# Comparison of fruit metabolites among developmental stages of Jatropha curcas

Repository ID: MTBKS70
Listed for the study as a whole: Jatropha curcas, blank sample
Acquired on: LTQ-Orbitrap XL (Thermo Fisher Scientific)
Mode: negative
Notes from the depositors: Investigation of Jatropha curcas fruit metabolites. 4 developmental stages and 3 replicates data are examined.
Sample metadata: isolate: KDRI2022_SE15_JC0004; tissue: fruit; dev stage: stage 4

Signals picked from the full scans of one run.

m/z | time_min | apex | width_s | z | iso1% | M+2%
199.095 | 34.96 | 8.0e4 | 125 | - | - | -
394.974 | 35.14 | 3.3e5 | 12 | - | - | -
330.979 | 35.14 | 2.5e5 | 12 | - | - | -
1179.430 | 35.20 | 4.0e5 | 502 | - | - | -
1320.650 | 35.20 | 2.1e5 | 446 | - | - | -
719.191 | 35.37 | 1.0e5 | 109 | - | - | -
343.248 | 35.43 | 8.0e4 | 16 | - | - | -
315.123 | 35.46 | 6.1e5 | 16 | 1 | 21 | -
1051.283 | 35.46 | 1.6e5 | 488 | - | - | -
101.024 | 35.52 | 3.8e5 | 533 | - | - | -
695.347 | 35.70 | 7.4e4 | 9 | - | - | -
1178.426 | 35.76 | 6.6e5 | 741 | - | - | -
209.055 | 35.76 | 1.2e5 | 115 | - | - | -
529.167 | 35.76 | 8.6e4 | 32 | - | - | -
876.327 | 35.79 | 4.9e5 | 890 | - | - | -
562.313 | 35.93 | 7.5e4 | 14 | - | - | -
835.352 | 35.96 | 1.1e5 | 76 | - | - | -
715.220 | 35.96 | 8.6e4 | 9 | - | - | -
1450.792 | 36.05 | 1.5e5 | 416 | - | - | -
215.032 | 36.05 | 1.2e5 | 58 | - | - | -
1319.646 | 36.11 | 2.8e5 | 513 | - | - | -
1321.645 | 36.11 | 2.1e5 | 281 | - | - | -
191.056 | 36.11 | 1.3e5 | 117 | - | - | -
782.343 | 36.17 | 9.4e4 | 46 | 1 | 53 | -
1448.786 | 36.20 | 3.4e5 | 552 | - | - | -
304.112 | 36.23 | 3.9e5 | 755 | 1 | 19 | -
687.576 | 36.26 | 1.3e5 | 93 | - | - | -
309.206 | 36.32 | 3.7e5 | 11 | 1 | 13 | -
711.334 | 36.40 | 3.2e5 | 11 | 1 | 44 | 25
1024.465 | 36.43 | 4.9e5 | 11 | 1 | 58 | 16
675.357 | 36.43 | 4.2e5 | 9 | 1 | 34 | -
895.326 | 36.43 | 3.1e5 | 11 | 1 | 35 | 56
738.353 | 36.43 | 9.9e4 | 9 | - | - | -
208.063 | 36.46 | 2.0e5 | 29 | - | - | -
337.204 | 36.46 | 1.4e5 | 38 | - | - | -
749.531 | 36.55 | 2.5e5 | 126 | 1 | 49 | -
1180.432 | 36.55 | 1.7e5 | 100 | - | - | -
325.183 | 36.58 | 9.0e4 | 40 | - | - | -
251.065 | 36.70 | 1.5e5 | 12 | - | - | -
297.076 | 36.72 | 2.8e5 | 15 | 1 | 19 | -
251.061 | 36.72 | 1.6e5 | 12 | - | - | -
475.033 | 36.72 | 1.2e5 | 13 | - | - | -
251.081 | 36.72 | 9.0e4 | 8 | - | - | -
539.125 | 36.75 | 4.7e5 | 15 | 1 | 35 | 29
314.066 | 36.75 | 2.1e5 | 15 | - | - | -
723.117 | 36.75 | 1.8e5 | 13 | 1 | 53 | 61
852.257 | 36.75 | 1.6e5 | 10 | 1 | 54 | -
482.259 | 36.78 | 3.2e5 | 27 | 1 | 10 | -
545.252 | 36.78 | 1.2e5 | 8 | 1 | 30 | -
251.063 | 36.78 | 8.4e4 | 18 | - | - | -
199.095 | 36.78 | 7.6e4 | 36 | - | - | -
251.076 | 36.81 | 1.8e5 | 13 | - | - | -
236.105 | 36.83 | 9.3e4 | 12 | - | - | -
513.143 | 36.83 | 7.7e4 | 10 | - | - | -
407.219 | 36.86 | 7.7e4 | 20 | - | - | -
531.279 | 36.89 | 2.8e5 | 10 | 1 | 41 | -
803.477 | 36.92 | 2.2e5 | 24 | - | - | -
299.128 | 36.92 | 1.8e5 | 9 | - | - | -
1059.668 | 36.92 | 8.1e4 | 10 | - | - | -
895.453 | 36.95 | 1.3e5 | 19 | 1 | 49 | -
880.482 | 36.95 | 7.8e4 | 19 | - | - | -
766.460 | 36.95 | 7.6e4 | 12 | - | - | -
1247.749 | 36.98 | 1.9e5 | 15 | 1 | 71 | -
765.532 | 36.98 | 1.1e5 | 12 | - | - | -
899.507 | 37.00 | 3.0e5 | 15 | 1 | 47 | 11
811.457 | 37.00 | 1.2e5 | 10 | - | - | -
855.518 | 37.00 | 1.0e5 | 14 | - | - | -
1132.605 | 37.00 | 8.6e4 | 21 | 1 | 62 | -
811.535 | 37.00 | 7.8e4 | 12 | - | - | -
766.467 | 37.03 | 2.5e5 | 8 | 1 | 41 | -
765.523 | 37.03 | 1.5e5 | 14 | - | - | -
765.418 | 37.03 | 1.4e5 | 8 | - | - | -
765.541 | 37.03 | 1.4e5 | 10 | - | - | -
765.442 | 37.03 | 1.3e5 | 14 | 1 | 40 | -
855.481 | 37.03 | 1.2e5 | 17 | 1 | 56 | -
1199.727 | 37.06 | 1.2e5 | 19 | 1 | 81 | -
765.430 | 37.06 | 9.4e4 | 15 | - | - | -
879.479 | 37.09 | 2.2e5 | 21 | - | - | -
1487.857 | 37.09 | 1.3e5 | 9 | 1 | 71 | -
811.521 | 37.09 | 1.2e5 | 14 | - | - | -
853.502 | 37.09 | 8.3e4 | 14 | - | - | -
675.358 | 37.12 | 1.4e5 | 11 | 1 | 41 | -
1024.466 | 37.15 | 1.5e5 | 9 | - | - | -
711.334 | 37.15 | 9.8e4 | 11 | - | - | -
895.327 | 37.15 | 9.1e4 | 9 | 1 | 63 | -
721.430 | 37.18 | 3.4e5 | 16 | 1 | 47 | 18
309.206 | 37.21 | 3.5e5 | 11 | 1 | 14 | -
434.238 | 37.24 | 1.3e5 | 43 | - | - | -
394.106 | 37.41 | 6.8e5 | 241 | - | - | -
264.967 | 37.41 | 1.3e5 | 27 | - | - | -
1135.654 | 37.41 | 1.2e5 | 108 | - | - | -
699.216 | 37.41 | 7.6e4 | 51 | - | - | -
531.279 | 37.47 | 3.1e5 | 11 | 1 | 26 | -
311.222 | 37.50 | 1.4e5 | 18 | - | - | -
112.985 | 37.53 | 8.6e4 | 37 | - | - | -
399.024 | 37.56 | 1.4e5 | 179 | - | - | -
199.097 | 37.56 | 7.7e4 | 16 | - | - | -
1319.646 | 37.59 | 2.7e5 | 720 | - | - | -
570.067 | 37.62 | 7.0e5 | 700 | - | - | -
569.073 | 37.62 | 2.6e5 | 469 | - | - | -
208.063 | 37.62 | 2.2e5 | 805 | - | - | -
535.266 | 37.62 | 9.9e4 | 21 | - | - | -
442.924 | 37.65 | 3.2e5 | 414 | - | - | -
540.329 | 37.68 | 1.5e5 | 30 | - | - | -
219.965 | 37.71 | 5.0e5 | 1011 | - | - | -
444.921 | 37.71 | 1.1e5 | 34 | - | - | -
823.369 | 37.91 | 9.4e4 | 11 | 1 | 41 | -
277.216 | 37.91 | 8.5e4 | 11 | - | - | -
528.164 | 37.97 | 3.0e5 | 333 | - | - | -
222.956 | 38.12 | 5.7e5 | 379 | - | - | -
1052.287 | 38.12 | 8.6e4 | 60 | - | - | -
444.971 | 38.15 | 1.6e5 | 16 | - | - | -
380.975 | 38.15 | 1.2e5 | 14 | - | - | -
518.250 | 38.24 | 6.7e5 | 12 | 1 | 26 | -
729.252 | 38.24 | 1.7e5 | 12 | 1 | 45 | -
215.032 | 38.24 | 1.1e5 | 83 | - | - | -
431.219 | 38.24 | 9.5e4 | 25 | - | - | -
309.206 | 38.39 | 1.7e5 | 11 | - | - | -
660.396 | 38.50 | 2.9e5 | 432 | - | - | -
474.261 | 38.56 | 3.4e5 | 12 | 1 | 23 | -
1026.481 | 38.56 | 7.4e4 | 11 | 1 | 94 | -
432.062 | 38.65 | 7.6e4 | 55 | - | - | -
438.930 | 38.68 | 5.6e5 | 320 | - | - | -
384.078 | 38.71 | 1.5e5 | 23 | - | - | -
835.352 | 38.71 | 1.2e5 | 30 | - | - | -
199.101 | 38.71 | 7.6e4 | 26 | - | - | -
239.128 | 38.83 | 1.9e5 | 11 | - | - | -
199.099 | 38.89 | 7.5e4 | 81 | - | - | -
416.088 | 38.92 | 1.2e5 | 83 | - | - | -
311.222 | 38.95 | 1.6e5 | 12 | - | - | -
304.112 | 39.03 | 4.2e5 | 803 | - | - | -
445.234 | 39.06 | 2.7e5 | 34 | 1 | 23 | -
401.021 | 39.06 | 9.2e4 | 32 | - | - | -
387.113 | 39.06 | 7.4e4 | 37 | - | - | -
293.175 | 39.12 | 1.9e5 | 11 | - | - | -
533.295 | 39.24 | 4.4e5 | 9 | 1 | 25 | -
1147.689 | 39.24 | 2.4e5 | 546 | - | - | -
169.014 | 39.30 | 9.2e4 | 127 | - | - | -
723.378 | 39.39 | 3.2e5 | 12 | 1 | 41 | -
339.199 | 39.45 | 1.0e5 | 71 | - | - | -
309.206 | 39.51 | 5.3e5 | 11 | 1 | 20 | -
481.255 | 39.56 | 2.1e5 | 30 | - | - | -
577.480 | 39.56 | 7.8e4 | 11 | - | - | -
350.108 | 39.68 | 9.0e4 | 26 | - | - | -
305.115 | 39.68 | 7.9e4 | 65 | - | - | -
533.295 | 39.86 | 2.0e5 | 11 | 1 | 30 | -
1450.792 | 39.89 | 1.7e5 | 812 | - | - | -
572.063 | 39.92 | 1.4e5 | 262 | 1 | 29 | -
441.930 | 39.92 | 1.3e5 | 62 | - | - | -
593.271 | 39.95 | 3.1e5 | 16 | 1 | 27 | -
1321.645 | 40.01 | 2.0e5 | 562 | - | - | -
405.266 | 40.06 | 1.1e5 | 25 | - | - | -
862.538 | 40.15 | 6.9e5 | 13 | 1 | 44 | 13
832.527 | 40.15 | 5.7e5 | 11 | 1 | 43 | 12
925.533 | 40.15 | 2.7e5 | 14 | 1 | 42 | -
1211.646 | 40.18 | 5.4e5 | 13 | 1 | 63 | 22
1082.506 | 40.18 | 4.1e5 | 13 | 1 | 51 | 58
832.504 | 40.18 | 1.2e5 | 20 | - | - | -
199.100 | 40.27 | 7.9e4 | 13 | - | - | -
699.378 | 40.30 | 2.0e5 | 11 | 1 | 46 | -
411.096 | 40.33 | 8.1e4 | 94 | - | - | -
485.281 | 40.39 | 5.9e5 | 37 | 1 | 34 | -
1322.647 | 40.39 | 1.5e5 | 262 | - | - | -
279.232 | 40.51 | 1.5e5 | 12 | - | - | -
825.385 | 40.51 | 1.0e5 | 14 | 1 | 41 | -
215.032 | 40.60 | 1.1e5 | 12 | - | - | -
527.284 | 40.60 | 1.0e5 | 11 | - | - | -
502.292 | 40.60 | 9.6e4 | 11 | - | - | -
865.416 | 40.63 | 1.3e5 | 16 | - | - | -
439.933 | 40.63 | 1.0e5 | 89 | - | - | -
199.098 | 40.66 | 7.9e4 | 30 | - | - | -
576.300 | 40.77 | 1.8e5 | 11 | 1 | 43 | -
549.281 | 40.80 | 7.3e5 | 11 | 1 | 29 | 30
733.274 | 40.80 | 6.1e5 | 11 | 1 | 29 | 55
277.216 | 40.80 | 2.5e5 | 11 | 1 | 18 | -
513.305 | 40.80 | 2.4e5 | 12 | 1 | 38 | -
1073.622 | 40.80 | 1.6e5 | 9 | 1 | 52 | -
253.092 | 40.80 | 8.3e4 | 9 | - | - | -
627.298 | 40.80 | 8.2e4 | 7 | - | - | -
643.271 | 40.80 | 7.8e4 | 12 | - | - | -
1146.686 | 41.01 | 6.5e5 | 569 | - | - | -
1320.650 | 41.04 | 2.0e5 | 667 | - | - | -
494.967 | 41.07 | 1.0e5 | 18 | - | - | -
199.096 | 41.19 | 7.3e4 | 16 | - | - | -
699.378 | 41.28 | 1.4e5 | 12 | - | - | -
476.277 | 41.33 | 5.0e5 | 12 | 1 | 26 | -
381.230 | 41.36 | 1.2e5 | 32 | - | - | -
733.274 | 41.39 | 1.9e5 | 11 | 1 | 34 | 55
199.098 | 41.39 | 7.9e4 | 23 | - | - | -
862.413 | 41.42 | 3.3e5 | 11 | 1 | 54 | -
277.216 | 41.42 | 1.3e5 | 11 | - | - | -
513.305 | 41.42 | 1.2e5 | 11 | - | - | -
549.281 | 41.45 | 2.1e5 | 12 | 1 | 40 | 26
255.232 | 41.45 | 8.7e4 | 42 | - | - | -
264.967 | 41.54 | 1.9e5 | 7 | - | - | -
339.199 | 41.54 | 8.8e4 | 42 | - | - | -
291.196 | 41.57 | 7.9e4 | 12 | - | - | -
562.313 | 41.60 | 2.6e5 | 16 | 1 | 29 | -
311.222 | 41.60 | 2.1e5 | 12 | - | - | -
293.211 | 41.78 | 5.7e5 | 12 | 1 | 18 | -
